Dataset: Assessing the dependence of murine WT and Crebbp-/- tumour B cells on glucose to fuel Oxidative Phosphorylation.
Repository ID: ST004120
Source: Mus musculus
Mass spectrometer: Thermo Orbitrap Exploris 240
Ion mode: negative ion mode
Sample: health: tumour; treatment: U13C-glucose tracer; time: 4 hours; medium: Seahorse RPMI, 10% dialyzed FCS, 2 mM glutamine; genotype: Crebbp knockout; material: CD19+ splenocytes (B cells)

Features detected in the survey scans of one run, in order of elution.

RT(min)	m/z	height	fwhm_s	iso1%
15.15	845.223	1.7e5	14	-
15.15	845.392	1.5e5	11	-
15.15	747.789	1.5e5	13	-
15.15	100.217	1.5e5	8	-
15.15	676.112	1.3e5	8	-
15.15	750.763	1.3e5	9	-
15.15	661.450	1.1e5	20	-
15.15	220.966	8.4e4	7	-
15.15	124.040	8.1e4	298	-
15.15	330.880	7.5e4	4	-
15.15	74.962	7.1e4	6	-
15.17	877.707	6.2e5	16	-
15.17	182.989	3.1e5	13	-
15.17	817.398	2.6e5	21	-
15.17	136.983	2.5e5	15	-
15.17	683.774	2.5e5	11	83
15.17	719.096	2.4e5	9	69
15.17	738.113	2.4e5	5	-
15.17	296.919	1.7e5	11	-
15.17	864.718	1.7e5	11	-
15.17	100.988	1.6e5	7	-
15.17	83.724	1.6e5	6	-
15.17	852.719	1.4e5	22	-
15.17	122.964	1.4e5	7	-
15.17	362.891	1.4e5	11	-
15.17	266.929	1.2e5	18	-
15.17	84.991	1.1e5	11	-
15.17	183.984	1.1e5	11	-
15.17	188.933	1.0e5	7	-
15.17	210.012	8.8e4	7	-
15.17	332.901	7.3e4	21	-
15.17	300.026	7.2e4	9	-
15.18	270.942	6.9e5	11	-
15.18	696.780	6.3e5	11	-
15.18	246.942	5.5e5	13	-
15.18	719.263	4.6e5	12	92
15.18	674.797	3.5e5	7	-
15.18	190.955	2.9e5	13	-
15.18	154.994	2.8e5	13	-
15.18	825.227	2.7e5	17	-
15.18	655.289	2.6e5	10	72
15.18	825.060	2.3e5	17	-
15.18	823.410	2.1e5	8	-
15.18	102.990	2.1e5	16	-
15.18	162.999	1.7e5	12	-
15.18	187.955	1.7e5	12	-
15.18	736.797	1.6e5	8	-
15.18	402.883	1.6e5	5	-
15.18	860.381	1.5e5	20	-
15.18	282.940	1.4e5	13	-
15.18	725.107	1.4e5	17	-
15.18	873.712	1.3e5	16	-
15.18	652.815	1.2e5	12	-
15.18	588.835	1.0e5	10	-
15.18	134.973	9.5e4	9	-
15.18	781.763	8.7e4	7	-
15.18	745.430	7.8e4	10	-
15.18	78.229	6.4e4	8	-
15.18	154.051	5.8e4	10	-
15.20	844.719	6.2e5	12	30
15.20	754.082	6.0e5	21	-
15.20	860.047	5.7e5	20	-
15.20	813.734	4.0e5	17	-
15.20	621.815	4.0e5	9	-
15.20	685.789	3.5e5	6	-
15.20	580.312	3.2e5	8	-
15.20	124.002	3.2e5	16	-
15.20	772.244	3.1e5	18	54
15.20	100.002	2.8e5	12	-
15.20	315.402	2.5e5	8	-
15.20	789.738	2.1e5	14	-
15.20	359.891	2.0e5	7	-
15.20	454.352	2.0e5	7	52
15.20	228.941	1.8e5	9	-
15.20	354.892	1.8e5	9	-
15.20	803.070	1.7e5	16	78
15.20	810.071	1.7e5	15	-
15.20	473.859	1.6e5	9	-
15.20	682.123	1.5e5	9	-
15.20	408.883	1.5e5	10	-
15.20	387.878	1.2e5	13	-
15.20	122.025	1.1e5	67	-
15.20	314.894	1.1e5	7	-
15.20	773.434	1.0e5	15	-
15.20	171.960	9.3e4	14	-
15.20	228.980	9.2e4	12	-
15.20	86.972	7.7e4	10	-
15.20	168.973	7.2e4	6	-
15.20	82.085	7.1e4	17	-
15.20	85.750	6.1e4	16	-
15.21	652.789	7.2e5	10	-
15.21	176.976	7.0e5	10	-
15.21	295.405	6.9e5	11	-
15.21	613.298	6.5e5	13	-
15.21	789.404	6.4e5	21	-
15.21	707.770	6.4e5	7	-
15.21	749.761	6.0e5	11	-
15.21	242.948	5.4e5	11	-
15.21	643.797	5.3e5	11	-
15.21	376.907	5.2e5	11	-
